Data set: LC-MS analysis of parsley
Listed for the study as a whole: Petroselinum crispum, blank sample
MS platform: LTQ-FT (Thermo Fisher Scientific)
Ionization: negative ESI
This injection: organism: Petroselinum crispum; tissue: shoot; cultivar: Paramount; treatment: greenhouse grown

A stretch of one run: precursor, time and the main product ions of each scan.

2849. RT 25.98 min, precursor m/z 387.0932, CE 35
mz,intensity
123.004,9
138.022,13
152.999,65
197.041,35
224.958,100
267.080,34
327.115,5
341.172,45

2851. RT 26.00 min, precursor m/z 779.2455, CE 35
mz,intensity
265.103,15
389.067,8
397.301,24
415.309,6
491.260,5
511.251,6
529.212,12
547.190,20
598.982,6
646.977,8
661.206,5
705.224,16
719.200,58
729.327,4
737.329,61
747.238,100

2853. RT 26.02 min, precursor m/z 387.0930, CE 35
mz,intensity
122.999,9
138.033,8
153.060,88
182.022,4
197.125,38
225.062,100
266.988,36
327.040,6
341.153,41

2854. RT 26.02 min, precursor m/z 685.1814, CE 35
mz,intensity
303.011,4
321.047,5
345.056,5
521.158,23
539.090,7
581.213,16
625.230,4
667.110,100

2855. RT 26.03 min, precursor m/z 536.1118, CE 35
mz,intensity
197.106,7
254.049,25
255.190,7
272.230,7
320.091,6
323.107,15
324.171,10
341.085,32
342.154,20
373.169,35
374.209,26
383.145,19
384.234,11
396.103,5
407.167,32
408.214,22
426.311,7
427.271,7
433.147,6
435.150,11
436.220,7
441.194,5
452.167,30
453.255,38
458.179,6
461.164,7
462.185,8
470.214,94
471.242,100
484.200,22
485.159,20
501.345,8
502.277,47
503.170,45
518.027,76
519.117,95

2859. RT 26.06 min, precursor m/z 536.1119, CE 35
mz,intensity
197.067,7
254.158,17
272.163,6
320.059,5
323.216,13
341.163,28
342.237,5
373.130,29
374.213,6
383.241,14
395.171,6
407.062,32
408.199,10
426.177,7
433.169,4
434.280,5
435.229,9
440.193,4
452.216,36
453.219,10
458.211,5
461.102,7
470.278,100
471.267,22
484.196,20
485.264,7
502.168,55
503.135,14
518.078,88
519.160,23

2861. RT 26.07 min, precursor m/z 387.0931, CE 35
mz,intensity
113.009,25
118.957,32
123.024,4
131.000,16
137.902,7
138.932,5
143.057,10
152.947,36
154.057,25
155.130,7
160.834,7
165.104,6
168.091,4
178.898,6
197.079,27
198.092,10
199.202,14
209.015,13
225.025,53
225.987,61
227.022,100
267.139,12
267.969,17
269.073,15
299.930,5
311.138,5
313.366,6
321.322,5
329.157,5
343.158,19
344.061,5
345.310,13

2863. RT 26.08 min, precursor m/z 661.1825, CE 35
mz,intensity
411.111,5
453.213,8
471.199,67
495.231,5
513.282,18
567.237,14
585.286,39
601.141,12
619.237,10
629.241,100
643.179,27

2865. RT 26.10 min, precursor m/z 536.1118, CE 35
mz,intensity
197.171,7
254.078,18
272.151,6
320.003,5
323.086,15
341.148,31
357.237,5
373.125,35
383.279,16
395.218,6
407.167,28
408.229,5
426.285,9
433.188,6
434.283,4
435.269,10
440.265,5
452.165,41
458.237,7
461.181,8
470.175,100
484.144,26
500.190,6
502.229,55
518.055,95

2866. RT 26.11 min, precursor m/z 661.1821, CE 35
mz,intensity
411.215,5
453.241,8
471.188,61
495.212,4
513.125,16
567.248,12
585.180,42
601.257,12
619.192,13
629.178,100
643.115,28

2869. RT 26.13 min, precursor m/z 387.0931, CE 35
mz,intensity
112.978,9
118.975,23
131.064,15
143.000,25
153.116,38
154.092,25
181.108,5
197.057,17
198.131,5
209.081,10
225.054,21
225.985,42
227.078,100
260.299,8
267.075,10
268.102,20
269.013,11
327.147,7
328.169,6
341.302,4
342.237,7
343.126,25
345.166,13
346.327,5
371.186,17

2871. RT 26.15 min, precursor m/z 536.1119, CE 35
mz,intensity
197.096,6
254.217,17
272.227,5
319.945,4
323.249,13
341.165,31
357.277,4
373.193,32
383.301,16
395.221,6
407.111,27
426.292,6
433.201,5
434.191,6
435.267,9
452.175,40
458.190,7
461.094,9
470.237,100
484.226,24
500.111,5
502.274,52
518.135,93

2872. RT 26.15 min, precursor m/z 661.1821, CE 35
mz,intensity
411.230,5
453.268,8
471.154,65
495.162,5
513.244,20
567.171,13
585.259,37
601.200,10
619.236,13
629.167,100
643.240,26

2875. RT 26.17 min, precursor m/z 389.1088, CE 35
mz,intensity
112.998,30
118.957,35
123.086,10
130.892,19
143.124,26
149.115,9
153.073,42
153.980,17
155.051,6
159.116,5
162.055,6
179.076,8
183.113,7
198.964,5
208.941,16
225.087,14
226.250,42
227.064,100
233.286,6
268.120,12
280.252,4
310.063,6
340.755,21
342.313,5
343.160,41
344.102,6
345.240,15
346.141,14
347.290,4
359.160,20
370.173,5
371.218,28

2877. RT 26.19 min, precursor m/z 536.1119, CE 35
mz,intensity
197.135,6
254.119,12
272.239,6
320.034,5
323.176,12
341.182,29
373.129,33
383.087,15
395.164,5
407.094,29
426.186,5
433.167,5
434.124,4
435.182,8
440.235,5
452.180,37
458.257,5
461.100,7
470.181,100
484.209,26
500.153,5
502.237,55
518.131,84

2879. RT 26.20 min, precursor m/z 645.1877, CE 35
mz,intensity
453.200,13
513.162,35
567.172,31
585.195,100
603.202,5

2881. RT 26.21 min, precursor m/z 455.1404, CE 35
mz,intensity
245.967,4
293.166,10
295.126,4
305.178,6
339.257,100
340.215,6
341.078,10
359.214,5
363.121,10
366.872,5
369.382,11
392.336,8
395.177,5
411.041,10
419.346,12
436.965,6

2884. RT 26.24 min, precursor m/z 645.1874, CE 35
mz,intensity
453.211,12
513.201,36
567.183,31
585.259,100
603.258,10

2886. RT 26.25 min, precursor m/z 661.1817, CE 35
mz,intensity
455.099,9
471.143,17
472.166,40
473.141,39
513.296,4
514.414,5
515.287,10
537.191,4
568.326,5
569.161,9
585.215,5
586.431,19
587.312,22
602.256,5
603.189,6
613.133,4
620.179,6
621.318,17
629.281,7
630.179,34
631.116,100
644.232,10
645.231,31

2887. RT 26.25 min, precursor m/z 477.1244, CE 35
mz,intensity
151.074,5
156.897,14
160.950,11
175.024,21
181.043,7
198.821,5
200.984,7
217.024,25
219.010,7
233.262,4
249.059,4
256.921,7
277.098,41
283.191,7
287.148,14
301.221,18
319.101,27
337.186,100
355.193,11
385.430,4
387.200,6
415.225,5
417.220,10
429.215,6
431.113,6
441.231,8
445.224,5
459.212,57

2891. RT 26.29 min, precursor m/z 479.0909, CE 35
mz,intensity
197.021,10
231.049,4
262.971,5
284.151,13
323.187,7
325.130,7
350.068,14
357.226,26
369.232,67
395.227,6
401.182,29
413.208,83
417.130,6
435.165,100
445.239,7
460.993,21

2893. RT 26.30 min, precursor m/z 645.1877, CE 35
mz,intensity
265.163,18
283.177,7
379.203,8
397.182,35
415.263,19
455.214,5
493.196,5
511.261,15
513.130,4
514.166,17
515.180,12
529.161,25
568.232,7
569.256,10
586.138,28
587.222,75
597.100,6
604.133,4
605.193,44
615.272,100
628.462,6
629.346,7

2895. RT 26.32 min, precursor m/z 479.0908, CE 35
mz,intensity
153.118,4
197.097,13
231.121,5
263.062,5
284.054,14
323.204,7
325.131,5
350.065,9
351.117,6
357.127,24
369.260,73
395.067,7
401.257,28
413.176,79
417.179,5
435.148,100
445.193,8
461.085,24

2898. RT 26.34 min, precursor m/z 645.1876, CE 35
mz,intensity
265.042,23
283.072,4
397.231,22
415.286,16
453.236,6
511.127,10
513.100,6
514.330,5
515.265,9
529.270,12
568.247,5
569.194,16
585.267,4
586.226,18
587.276,59
601.155,4
605.177,18
615.173,100
629.251,9

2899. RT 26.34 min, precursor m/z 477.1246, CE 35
mz,intensity
157.052,14
161.061,11
170.798,4
173.110,5
174.928,27
180.906,8
200.985,5
217.091,30
258.879,5
269.208,4
275.071,6
277.081,32
283.177,6
287.357,6
301.249,25
309.274,9
319.010,18
337.084,100
355.217,13
356.143,5
385.072,12
387.210,5
399.151,6
409.345,5
415.052,5
417.300,11
427.256,12
431.250,5
433.239,8
441.068,6
445.054,6
459.291,82

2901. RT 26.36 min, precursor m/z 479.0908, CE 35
mz,intensity
197.098,12
231.141,8
284.137,18
323.162,6
325.267,5
350.235,9
351.257,6
357.216,25
369.271,66
395.066,9
401.145,33
413.122,80
417.159,8
435.195,100
445.187,6
461.071,23

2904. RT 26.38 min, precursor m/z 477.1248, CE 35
mz,intensity
139.049,11
156.964,7
161.011,11
175.080,11
201.083,6
217.085,22
219.150,7
258.958,5
269.225,8
277.141,44
287.098,16
301.109,23
319.091,30
337.020,100
344.154,5
355.138,14
415.268,6
417.136,14
427.052,6
429.267,6
433.195,7
441.136,6
445.202,8
459.166,70

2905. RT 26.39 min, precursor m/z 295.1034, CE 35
mz,intensity
89.018,10
100.936,11
112.992,21
118.969,17
125.097,4
131.043,8
133.036,4
143.047,9
160.938,17
178.901,9
181.054,33
249.144,100
251.212,8
276.975,5

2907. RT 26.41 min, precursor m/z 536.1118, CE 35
mz,intensity
197.092,8
254.096,22
255.110,9
272.045,8
320.046,9
323.054,13
324.260,7
341.169,32
342.245,11
373.128,35
374.189,15
383.165,16
384.165,11
395.144,6
407.062,36
408.179,17
426.302,7
434.170,6
435.119,13
436.240,7
440.164,5
452.047,39
453.247,31
458.272,8
459.160,5
461.170,6
462.123,5
470.193,100
471.293,65
484.028,19
485.195,18
501.367,8
502.162,49
503.161,43
518.156,88
519.179,65

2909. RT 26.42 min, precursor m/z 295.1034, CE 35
mz,intensity
88.937,18
101.002,15
112.935,20
118.966,21
130.999,8
133.063,6
143.062,12
161.049,17
179.036,9
181.002,44
249.036,100
250.987,8
277.078,6

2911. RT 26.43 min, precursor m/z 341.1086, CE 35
mz,intensity
100.909,5
113.005,10
119.021,8
131.003,6
142.903,10
160.959,11
179.031,50
295.153,100
297.142,5
323.229,8

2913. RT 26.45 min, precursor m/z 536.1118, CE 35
mz,intensity
197.124,6
254.097,19
255.150,6
272.253,8
319.993,9
323.053,14
324.150,8
341.236,30
342.168,18
373.162,35
374.213,18
383.181,16
384.281,9
389.064,4
395.269,5
406.428,4
407.118,34
408.196,17
426.184,9
427.286,5
434.262,8
435.185,11
436.186,6
440.180,6
452.223,41
453.251,26
458.189,6
461.096,10
470.213,100
471.246,69
484.146,21
485.219,14
502.200,51
503.262,31
518.126,88
519.089,63

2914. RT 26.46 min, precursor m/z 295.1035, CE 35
mz,intensity
88.948,20
100.963,23
113.016,30
118.946,38
130.937,11
133.081,11
143.011,25
159.032,4
160.994,20
178.938,20
181.085,58
249.135,100

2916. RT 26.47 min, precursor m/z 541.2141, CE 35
mz,intensity
457.337,11
495.161,100
503.344,4
505.105,5

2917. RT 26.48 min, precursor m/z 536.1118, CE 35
mz,intensity
197.061,7
254.070,21
255.008,9
323.205,13
324.166,7
341.195,33
342.268,15
373.178,16
374.116,21
375.253,14
383.208,11
384.229,11
407.106,13
408.072,23
409.154,22
434.345,12
435.271,7
436.148,7
437.166,9
452.182,28
453.125,36
454.287,17
459.213,9
470.182,64
471.202,87
472.251,33
475.266,6
484.107,8
485.156,24
486.239,12
501.335,8
502.280,22
503.160,47
504.226,37
519.176,100
520.178,86

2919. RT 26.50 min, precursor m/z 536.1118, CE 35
mz,intensity
197.173,6
254.105,16
272.212,6
320.001,6
323.208,12
341.216,32
342.267,6
357.312,4
373.191,35
374.196,8
383.272,14
395.222,8
407.059,34
408.151,10
426.258,5
433.208,5
434.297,5
435.216,12
436.234,4
452.182,35
453.210,14
458.170,7
461.139,7
470.238,100
471.216,38
484.131,22
485.155,11
500.164,5
502.131,55
503.169,17
518.138,94
519.183,32

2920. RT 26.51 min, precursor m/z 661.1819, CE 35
mz,intensity
411.198,6
435.215,5
453.172,7
471.258,79
495.182,9
513.176,25
567.211,12
585.244,53
601.270,4
611.270,4
617.202,5
619.263,5
629.194,100
643.293,32

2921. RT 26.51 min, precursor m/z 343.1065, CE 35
mz,intensity
279.072,100
296.925,7

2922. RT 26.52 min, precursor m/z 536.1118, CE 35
mz,intensity
197.089,11
254.073,26
255.083,10
272.197,11
323.172,11
324.188,8
341.163,30
342.117,20
373.174,25
374.078,24
375.163,21
383.169,18
384.177,14
390.133,7
407.008,15
408.106,26
409.106,22
426.260,10
427.300,8
434.205,7
435.204,7
436.245,9
452.152,26
453.221,42
454.210,8
459.223,9
470.228,62
471.203,97
472.195,28
485.162,19
486.170,12
502.158,23
503.130,58
504.194,39
519.077,100
520.152,84

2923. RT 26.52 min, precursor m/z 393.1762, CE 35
mz,intensity
169.051,8
179.019,37
231.137,25
255.152,9
263.844,11
269.021,12
272.200,4
273.231,20
278.120,12
295.182,36
299.016,7
309.251,21
317.122,5
332.304,4
347.098,100
350.296,8
362.985,5
375.007,17
